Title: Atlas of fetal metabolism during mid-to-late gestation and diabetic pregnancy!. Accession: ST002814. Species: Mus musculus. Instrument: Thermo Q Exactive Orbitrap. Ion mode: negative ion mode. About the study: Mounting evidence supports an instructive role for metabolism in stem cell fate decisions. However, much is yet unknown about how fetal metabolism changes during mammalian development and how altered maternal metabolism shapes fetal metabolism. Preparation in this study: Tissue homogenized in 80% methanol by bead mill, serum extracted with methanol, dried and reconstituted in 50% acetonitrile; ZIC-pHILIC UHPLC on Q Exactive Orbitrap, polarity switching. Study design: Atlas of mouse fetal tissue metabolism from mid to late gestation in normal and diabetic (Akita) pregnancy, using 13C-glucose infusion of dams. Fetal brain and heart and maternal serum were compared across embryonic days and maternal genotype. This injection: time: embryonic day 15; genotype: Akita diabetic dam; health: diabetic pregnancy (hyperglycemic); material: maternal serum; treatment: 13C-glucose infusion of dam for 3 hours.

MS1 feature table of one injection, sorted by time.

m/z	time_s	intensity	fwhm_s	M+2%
257.923	790	4.1e4	107	-
277.930	790	2.3e4	97	-
260.909	790	1.9e4	86	-
221.935	790	1.6e4	120	-
94.955	790	1.4e4	41	-
378.878	790	1.4e4	83	-
298.912	793	1.5e5	135	9
275.934	793	3.8e4	114	-
260.928	793	3.4e4	111	-
160.968	793	3.0e4	93	-
300.901	793	2.3e4	82	-
182.976	793	2.0e4	317	-
241.964	793	1.6e4	98	-
260.917	793	1.5e4	171	-
197.956	797	5.8e4	136	-
358.879	797	4.0e4	111	-
280.902	797	3.6e4	146	-
199.952	797	2.7e4	136	-
258.920	800	1.5e5	177	-
276.931	800	1.3e5	96	-
254.980	804	2.0e5	18	-
183.028	804	1.2e5	56	-
182.988	804	8.4e4	38	-
238.985	804	5.4e4	17	-
185.026	804	3.8e4	137	-
270.975	804	2.3e4	18	-
335.901	804	2.3e4	114	-
320.894	808	6.7e4	111	-
297.916	808	4.2e4	122	-
288.986	808	4.2e4	18	-
219.938	808	3.5e4	104	-
182.998	808	2.2e4	32	-
232.975	808	2.0e4	24	-
400.859	808	1.7e4	62	-
136.960	811	4.1e4	202	-
360.886	815	2.5e4	157	-
180.951	815	2.4e4	199	-
360.867	815	2.1e4	72	-
94.991	818	2.4e5	55	-
398.871	818	2.5e4	157	-
319.898	818	1.9e4	157	-
214.938	818	1.9e4	175	-
286.012	822	2.6e4	171	-
216.927	822	2.3e4	125	-
182.895	825	8.3e4	39	-
118.950	825	7.4e4	206	-
260.873	829	3.3e5	21	-
398.822	829	2.0e5	18	-
174.945	829	1.2e5	108	-
118.941	829	1.1e5	18	-
182.935	829	1.0e5	42	-
282.854	829	9.4e4	21	-
336.897	829	8.0e4	132	-
182.987	829	7.8e4	28	-
420.804	829	6.2e4	18	-
378.842	829	4.4e4	18	-
358.849	829	3.9e4	21	-
358.836	829	3.9e4	18	-
380.831	829	3.1e4	31	-
322.846	829	3.0e4	25	-
272.882	829	3.0e4	39	-
276.846	829	2.9e4	21	-
442.786	829	2.8e4	18	-
471.959	829	2.5e4	21	-
240.895	829	2.4e4	18	-
342.863	829	2.3e4	18	-
280.859	829	2.2e4	21	-
400.824	829	1.8e4	14	-
298.828	829	1.7e4	18	-
182.996	832	3.3e4	39	-
198.907	832	2.7e4	21	-
94.969	832	1.9e4	69	-
325.183	832	1.9e4	297	-
402.813	832	1.8e4	21	-
388.818	832	1.4e4	18	-
234.912	835	1.8e4	46	-
372.969	835	1.5e4	86	-
340.838	839	3.0e5	18	-
158.924	839	1.9e5	21	-
252.923	839	5.4e4	49	-
438.815	839	3.2e4	21	-
551.925	839	2.6e4	18	-
320.861	839	2.1e4	18	-
422.830	839	1.9e4	14	-
460.797	839	1.9e4	18	-
360.825	839	1.8e4	25	-
171.076	839	1.7e4	301	-
362.820	843	9.8e4	18	-
270.007	843	4.0e4	25	-
384.802	843	3.1e4	21	-
356.812	843	2.3e4	18	-
191.048	843	1.5e4	67	-
182.898	850	9.1e4	46	-
184.894	853	3.0e4	53	-
478.789	853	1.8e4	28	-
196.927	864	3.3e4	185	-
408.888	864	2.4e4	154	-
174.916	864	2.1e4	196	-
234.982	867	2.0e4	202	-
484.877	871	1.5e4	105	-
